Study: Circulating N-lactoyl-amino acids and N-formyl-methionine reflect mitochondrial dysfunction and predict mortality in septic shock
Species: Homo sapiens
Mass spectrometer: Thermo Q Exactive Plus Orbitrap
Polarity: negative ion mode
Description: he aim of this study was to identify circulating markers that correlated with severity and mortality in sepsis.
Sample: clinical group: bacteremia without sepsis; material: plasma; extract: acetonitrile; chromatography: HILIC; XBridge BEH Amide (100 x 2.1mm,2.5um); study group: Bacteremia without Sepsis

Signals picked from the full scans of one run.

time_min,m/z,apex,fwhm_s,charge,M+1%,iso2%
2.45,137.036,3.6e4,55,-,-,-
2.47,643.034,3.7e5,7,1,28,16
2.47,129.004,3.5e5,5,-,-,-
2.47,100.786,2.6e5,14,-,-,-
2.47,672.061,1.6e5,8,-,-,-
2.47,100.784,6.7e4,9,-,-,-
2.47,570.958,5.8e4,6,-,-,-
2.47,104.026,4.0e4,45,-,-,-
2.47,107.025,3.2e4,48,-,-,-
2.47,73.017,3.1e4,36,-,-,-
2.47,157.062,3.0e4,17,-,-,-
2.47,946.338,3.0e4,5,-,-,-
2.47,416.022,2.3e4,36,-,-,-
2.49,133.041,7.2e5,6,-,-,-
2.49,128.012,2.6e5,6,-,-,-
2.49,98.007,2.0e5,5,-,-,-
2.49,553.949,8.6e4,25,-,-,-
2.51,167.100,6.0e4,5,-,-,-
2.53,115.040,7.0e5,12,-,-,-
2.53,129.056,5.7e5,12,-,-,-
2.53,119.035,4.8e5,104,-,-,-
2.53,145.051,4.6e5,20,-,-,-
2.53,127.999,4.6e5,16,-,-,-
2.53,110.007,1.7e5,9,-,-,-
2.53,92.024,1.4e5,44,-,-,-
2.53,175.097,1.3e5,24,-,-,-
2.53,213.086,8.7e4,11,-,-,-
2.53,106.059,8.5e4,13,-,-,-
2.53,320.975,6.8e4,20,-,-,-
2.53,199.098,6.5e4,13,-,-,-
2.53,167.003,5.5e4,19,-,-,-
2.53,536.028,5.0e4,8,-,-,-
2.53,110.000,4.6e4,9,-,-,-
2.53,84.029,4.2e4,31,-,-,-
2.53,192.067,4.2e4,18,-,-,-
2.53,101.119,4.1e4,12,-,-,-
2.53,76.783,3.1e4,7,-,-,-
2.55,149.035,3.9e5,14,-,-,-
2.55,108.031,3.0e5,12,-,-,-
2.55,112.022,2.3e5,12,-,-,-
2.55,167.034,2.3e5,13,-,-,-
2.55,211.018,2.2e5,12,-,-,-
2.55,180.012,1.6e5,13,-,-,-
2.55,164.017,1.6e5,13,-,-,-
2.55,209.045,1.6e5,12,-,-,-
2.55,85.066,1.5e5,16,-,-,-
2.55,557.033,1.3e5,18,-,-,-
2.55,700.015,1.1e5,11,-,-,-
2.55,127.014,1.1e5,9,-,-,-
2.55,206.015,1.1e5,16,-,-,-
2.55,147.030,1.1e5,16,-,-,-
2.55,469.226,1.0e5,12,-,-,-
2.55,117.929,1.0e5,14,-,-,-
2.55,185.058,9.6e4,13,-,-,-
2.55,285.207,8.0e4,26,-,-,-
2.55,358.997,6.2e4,6,-,-,-
2.55,209.003,5.5e4,15,-,-,-
2.55,131.973,4.7e4,14,-,-,-
2.55,222.010,4.6e4,5,-,-,-
2.55,130.041,4.1e4,42,-,-,-
2.55,250.968,4.1e4,27,-,-,-
2.57,409.033,6.0e5,11,1,15,12
2.57,103.004,5.8e5,12,1,7,-
2.57,165.013,5.6e5,13,1,10,24
2.57,218.030,5.5e5,19,-,-,-
2.57,140.989,4.4e5,11,-,-,-
2.57,109.015,4.3e5,12,-,-,-
2.57,243.063,4.2e5,13,1,13,-
2.57,98.007,3.7e5,5,-,-,-
2.57,173.035,3.4e5,12,-,-,-
2.57,265.051,3.2e5,9,-,-,-
2.57,234.045,3.0e5,13,-,-,-
2.57,179.028,2.7e5,11,-,-,-
2.57,80.262,2.1e5,13,-,-,-
2.57,129.046,2.1e5,13,-,-,-
2.57,293.046,1.5e5,8,-,-,-
2.57,497.276,1.5e5,23,1,31,-
2.57,124.022,1.5e5,12,-,-,-
2.57,88.004,1.3e5,13,-,-,-
2.57,863.063,1.2e5,8,1,46,-
2.57,103.015,1.1e5,9,-,-,-
2.57,200.986,1.1e5,13,-,-,-
2.57,397.033,1.1e5,9,-,-,-
2.57,471.242,1.0e5,11,-,-,-
2.57,208.022,9.7e4,13,-,-,-
2.57,427.179,9.7e4,9,-,-,-
2.57,240.997,9.7e4,9,-,-,-
2.57,147.056,9.5e4,12,-,-,-
2.57,178.959,8.2e4,11,-,-,-
2.57,224.062,7.5e4,8,-,-,-
2.57,328.163,7.3e4,13,-,-,-
2.57,276.044,7.2e4,15,-,-,-
2.57,122.976,6.4e4,19,-,-,-
2.57,149.018,6.1e4,12,-,-,-
2.57,554.945,6.0e4,22,-,-,-
2.57,681.037,5.6e4,7,-,-,-
2.57,186.113,5.6e4,9,-,-,-
2.57,135.002,5.2e4,12,-,-,-
2.57,84.987,4.6e4,12,-,-,-
2.59,275.036,6.8e5,13,-,-,-
2.59,174.043,6.1e5,15,1,13,-
2.59,156.012,5.8e5,14,-,-,-
2.59,252.012,5.2e5,13,-,-,-
2.59,278.048,5.2e5,12,-,-,-
2.59,172.098,5.2e5,13,1,8,-
2.59,151.033,4.8e5,14,-,-,-
2.59,183.030,4.0e5,14,-,-,-
2.59,171.068,3.9e5,12,-,-,-
2.59,379.022,3.5e5,8,1,16,-
2.59,453.023,3.4e5,14,1,18,-
2.59,100.898,3.1e5,13,-,-,-
2.59,99.003,2.9e5,13,-,-,-
2.59,97.012,2.9e5,11,-,-,-
2.59,144.057,2.8e5,12,-,-,-
2.59,122.007,2.7e5,13,-,-,-
2.59,144.000,2.4e5,9,-,-,-
2.59,222.034,2.4e5,9,-,-,-
2.59,70.018,2.3e5,12,-,-,-
2.59,150.002,2.3e5,14,-,-,-
2.59,699.015,2.2e5,11,2,59,-
2.59,281.984,1.9e5,12,-,-,-
2.59,98.036,1.9e5,31,-,-,-
2.59,181.007,1.8e5,12,-,-,-
2.59,136.022,1.8e5,13,-,-,-
2.59,105.046,1.8e5,9,-,-,-
2.59,70.024,1.6e5,13,-,-,-
2.59,104.038,1.4e5,15,-,-,-
2.59,117.046,1.4e5,16,-,-,-
2.59,123.015,1.3e5,16,-,-,-
2.59,144.003,1.2e5,11,-,-,-
2.59,249.045,1.1e5,13,-,-,-
2.59,291.031,1.1e5,11,-,-,-
2.59,919.042,1.1e5,20,2,67,-
2.59,100.988,1.1e5,14,-,-,-
2.59,263.036,8.0e4,7,-,-,-
2.59,96.999,7.6e4,13,-,-,-
2.59,183.021,7.5e4,12,-,-,-
2.59,152.018,7.4e4,13,-,-,-
2.59,249.056,6.8e4,16,-,-,-
2.59,929.535,6.7e4,9,-,-,-
2.59,216.124,6.2e4,9,-,-,-
2.59,145.041,6.2e4,21,-,-,-
2.59,189.078,5.8e4,11,-,-,-
2.59,331.177,5.4e4,9,-,-,-
2.59,110.012,5.3e4,11,-,-,-
2.59,120.999,5.1e4,11,-,-,-
2.59,119.025,4.9e4,13,-,-,-
2.59,476.007,4.8e4,18,-,-,-
2.59,309.024,4.7e4,8,-,-,-
2.59,101.978,4.6e4,16,-,-,-
2.59,97.030,4.5e4,20,-,-,-
2.59,107.062,4.3e4,19,-,-,-
2.59,138.002,4.2e4,7,-,-,-
2.59,130.059,3.9e4,21,-,-,-
2.59,111.002,3.7e4,12,-,-,-
2.59,118.005,3.4e4,67,-,-,-
2.61,137.018,6.0e5,13,-,-,-
2.61,168.028,3.3e5,13,-,-,-
2.61,128.005,2.6e5,11,-,-,-
2.61,535.026,2.3e5,26,-,-,-
2.61,295.111,1.8e5,11,-,-,-
2.61,210.009,1.6e5,12,-,-,-
2.61,128.008,1.5e5,11,-,-,-
2.61,241.084,1.5e5,7,-,-,-
2.61,918.043,1.5e5,23,2,93,-
2.61,315.042,1.4e5,31,-,-,-
2.61,136.010,1.3e5,13,-,-,-
2.61,295.062,1.3e5,11,-,-,-
2.61,161.036,1.2e5,15,-,-,-
2.61,126.042,1.1e5,21,-,-,-
2.61,448.307,1.0e5,13,-,-,-
2.61,265.145,1.0e5,12,-,-,-
2.61,250.040,9.6e4,13,-,-,-
2.61,793.082,8.8e4,21,-,-,-
2.61,161.056,8.6e4,11,-,-,-
2.61,490.979,7.9e4,16,-,-,-
2.61,130.054,7.5e4,15,-,-,-
2.61,136.015,7.4e4,12,-,-,-
2.61,680.038,7.2e4,12,-,-,-
2.61,101.120,6.7e4,9,-,-,-
2.61,70.703,6.1e4,14,-,-,-
2.61,123.020,5.6e4,12,-,-,-
2.61,95.991,5.5e4,12,-,-,-
2.61,162.067,5.5e4,9,-,-,-
2.61,96.960,5.3e4,21,-,-,-
2.61,139.040,4.6e4,16,-,-,-
2.61,101.009,4.3e4,23,-,-,-
2.61,169.087,4.2e4,22,-,-,-
2.61,82.030,4.0e4,9,-,-,-
2.63,552.948,2.5e5,29,-,-,-
2.63,234.059,2.2e5,14,-,-,-
2.63,159.066,2.1e5,9,-,-,-
2.63,407.035,1.6e5,14,-,-,-
2.63,321.230,1.6e5,12,-,-,-
2.63,149.028,1.2e5,11,-,-,-
2.63,131.035,1.2e5,11,-,-,-
2.63,250.878,1.2e5,11,-,-,-
2.63,207.033,1.1e5,16,-,-,-
2.63,166.955,9.5e4,14,-,-,-
2.63,180.034,8.6e4,11,-,-,-
